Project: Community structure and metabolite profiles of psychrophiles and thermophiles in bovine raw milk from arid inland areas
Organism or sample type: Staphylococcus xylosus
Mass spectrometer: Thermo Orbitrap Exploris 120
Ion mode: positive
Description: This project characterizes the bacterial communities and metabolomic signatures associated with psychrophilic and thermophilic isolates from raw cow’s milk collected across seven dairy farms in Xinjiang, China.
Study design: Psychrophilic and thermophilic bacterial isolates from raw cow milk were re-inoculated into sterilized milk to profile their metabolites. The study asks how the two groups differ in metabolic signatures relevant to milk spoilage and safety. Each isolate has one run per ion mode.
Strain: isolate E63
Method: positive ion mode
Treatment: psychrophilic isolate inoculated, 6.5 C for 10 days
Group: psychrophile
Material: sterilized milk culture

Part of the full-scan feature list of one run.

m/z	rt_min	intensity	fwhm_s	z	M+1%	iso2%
417.8800	0.72	6.1e4	2	-	-	-
434.8528	0.72	5.5e4	2	-	-	-
489.8102	0.72	5.2e4	2	-	-	-
312.0824	0.72	5.2e4	2	-	-	-
479.8541	0.72	5.1e4	1	-	-	-
332.0960	0.72	4.7e4	4	-	-	-
442.8706	0.72	4.6e4	1	-	-	-
696.8465	0.72	4.5e4	1	-	-	-
317.9022	0.72	4.4e4	2	-	-	-
553.8550	0.72	4.4e4	1	-	-	-
644.8322	0.72	4.3e4	1	-	-	-
242.9258	0.73	2.3e5	2	-	-	-
446.8886	0.73	7.5e4	2	-	-	-
378.9008	0.73	7.2e4	2	-	-	-
238.9077	0.73	5.7e4	2	-	-	-
514.8755	0.73	5.3e4	1	-	-	-
174.9383	0.73	4.6e4	1	-	-	-
156.0424	0.73	4.3e5	4	1	7	8
128.0683	0.73	3.0e5	3	-	-	-
320.8684	0.73	4.3e4	2	-	-	-
105.0370	0.75	2.2e5	3	-	-	-
515.1451	0.75	6.8e4	2	-	-	-
282.9109	0.76	1.6e5	4	-	-	-
851.2651	0.76	1.0e5	2	1	41	-
353.0921	0.76	9.0e4	2	-	-	-
604.1581	0.76	7.3e4	2	-	-	-
434.1184	0.76	6.7e4	2	-	-	-
882.1957	0.76	5.6e4	2	-	-	-
596.1723	0.76	4.7e4	2	-	-	-
685.1828	0.76	4.5e4	1	-	-	-
272.0657	0.76	1.7e5	2	2	23	-
523.1317	0.76	1.0e5	2	2	51	-
172.0946	0.76	1.0e5	2	-	-	-
720.1407	0.76	7.9e4	2	-	-	-
766.2107	0.76	6.2e4	1	2	63	-
689.2117	0.77	2.1e5	3	1	29	-
361.0785	0.77	1.9e5	3	1	35	-
433.0938	0.77	9.5e4	2	-	-	-
991.3357	0.77	6.8e4	2	-	-	-
264.0768	0.77	5.9e4	1	-	-	-
